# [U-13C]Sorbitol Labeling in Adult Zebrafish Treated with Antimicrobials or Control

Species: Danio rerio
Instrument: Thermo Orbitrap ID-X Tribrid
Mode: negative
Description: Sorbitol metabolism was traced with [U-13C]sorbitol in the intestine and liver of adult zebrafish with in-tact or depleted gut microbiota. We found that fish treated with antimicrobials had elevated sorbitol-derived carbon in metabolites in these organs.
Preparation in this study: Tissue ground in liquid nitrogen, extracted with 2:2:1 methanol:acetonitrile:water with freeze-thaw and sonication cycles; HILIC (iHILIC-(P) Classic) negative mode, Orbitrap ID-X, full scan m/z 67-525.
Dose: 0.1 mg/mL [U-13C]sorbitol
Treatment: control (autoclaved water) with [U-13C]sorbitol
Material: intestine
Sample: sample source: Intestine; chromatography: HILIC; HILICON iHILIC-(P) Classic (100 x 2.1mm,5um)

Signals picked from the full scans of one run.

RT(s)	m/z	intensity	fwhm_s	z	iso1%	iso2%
180	413.182	5.9e3	11	-	-	-
181	83.025	8.2e4	7	1	2	-
181	162.982	3.7e4	33	-	-	-
181	101.061	4.3e3	5	-	-	-
182	142.020	1.5e4	58	1	17	-
182	96.969	7.9e3	31	-	-	-
182	387.112	6.3e4	9	1	12	3
182	217.003	1.3e4	44	-	-	-
182	293.150	1.0e4	8	-	-	-
183	141.013	4.9e3	4	-	-	-
183	417.235	4.3e3	13	-	-	-
183	281.060	4.4e3	8	-	-	-
183	96.970	4.2e3	8	-	-	-
184	99.009	2.4e4	5	-	-	-
184	133.992	1.8e4	5	-	-	-
184	125.900	1.1e4	40	-	-	-
184	343.198	1.1e4	11	1	17	-
185	357.080	3.2e4	7	1	11	-
185	121.030	5.6e3	2	-	-	-
185	389.186	4.9e3	7	1	21	-
186	249.055	1.5e4	7	1	10	7
186	237.091	1.3e4	6	1	12	-
186	357.214	1.3e4	10	1	14	-
186	143.035	8.5e3	32	-	-	-
186	235.083	7.1e3	10	-	-	-
186	318.149	5.6e3	8	-	-	-
186	125.024	5.4e3	10	-	-	-
186	297.076	2.2e4	10	1	8	6
186	145.014	1.2e4	2	-	-	-
186	145.050	7.1e3	21	-	-	-
186	88.041	4.2e3	22	-	-	-
187	103.040	5.9e4	5	-	-	-
187	302.172	8.4e3	22	-	-	-
187	207.087	6.8e3	18	-	-	-
187	131.071	4.9e3	8	-	-	-
187	269.104	4.7e3	9	-	-	-
187	272.161	4.2e3	28	-	-	-
188	201.124	2.2e4	5	1	6	-
188	182.989	1.3e5	53	-	-	-
188	147.066	2.9e4	14	-	-	-
188	261.124	5.1e3	15	1	18	-
189	268.101	4.8e4	8	-	-	-
189	99.009	2.4e4	5	-	-	-
189	177.023	2.3e4	7	1	7	-
189	174.023	1.3e4	8	1	12	-
189	116.072	8.7e3	48	-	-	-
189	286.177	7.7e3	21	-	-	-
189	151.043	5.0e3	35	-	-	-
189	146.028	9.3e4	9	-	-	-
189	76.970	5.0e3	18	-	-	-
191	212.002	2.9e4	6	-	-	-
191	114.936	1.0e4	25	-	-	-
192	127.004	7.8e4	2	1	3	-
192	101.025	5.2e3	5	-	-	-
192	145.019	4.3e3	3	-	-	-
193	94.981	6.1e4	30	-	-	-
194	142.051	4.3e4	11	1	4	-
194	404.102	1.5e4	12	1	21	-
194	83.014	6.0e3	10	-	-	-
194	202.051	5.2e3	10	-	-	-
195	127.004	1.2e5	4	-	-	-
195	231.136	5.0e3	4	-	-	-
195	98.061	8.3e3	10	-	-	-
195	141.019	6.8e3	32	-	-	-
196	337.041	8.1e3	9	1	13	-
196	291.035	4.2e3	6	-	-	-
197	73.030	5.1e3	6	-	-	-
197	83.014	4.1e3	3	-	-	-
197	145.016	1.1e4	7	-	-	-
198	266.089	2.5e4	10	1	10	-
198	119.037	1.7e4	8	-	-	-
198	145.017	1.5e4	7	-	-	-
198	141.020	1.1e4	15	-	-	-
198	134.050	6.6e3	7	-	-	-
198	155.005	4.2e3	7	-	-	-
198	329.085	4.2e4	12	1	9	-
198	302.066	1.3e4	11	-	-	-
199	99.009	2.4e4	5	-	-	-
199	197.044	4.2e3	5	-	-	-
200	161.045	7.7e3	13	-	-	-
200	197.042	9.6e3	9	-	-	-
201	229.061	5.6e3	8	-	-	-
202	265.119	4.1e3	10	-	-	-
202	99.009	2.7e4	4	-	-	-
202	260.023	5.5e3	8	-	-	-
202	195.087	4.6e3	11	-	-	-
203	151.061	3.8e4	8	-	-	-
203	403.140	5.1e3	11	1	25	-
203	144.045	4.4e3	12	-	-	-
204	318.094	9.5e3	9	-	-	-
205	146.966	8.4e4	11	-	-	-
205	315.120	1.3e4	8	1	15	-
205	112.052	5.3e4	11	1	2	-
205	175.024	4.8e3	9	-	-	-
207	87.045	1.0e4	15	-	-	-
208	294.085	4.7e4	10	1	9	-
208	151.043	4.9e3	7	-	-	-
208	88.041	4.3e3	7	-	-	-
209	110.976	1.1e5	5	-	-	-
209	173.010	4.2e3	5	-	-	-
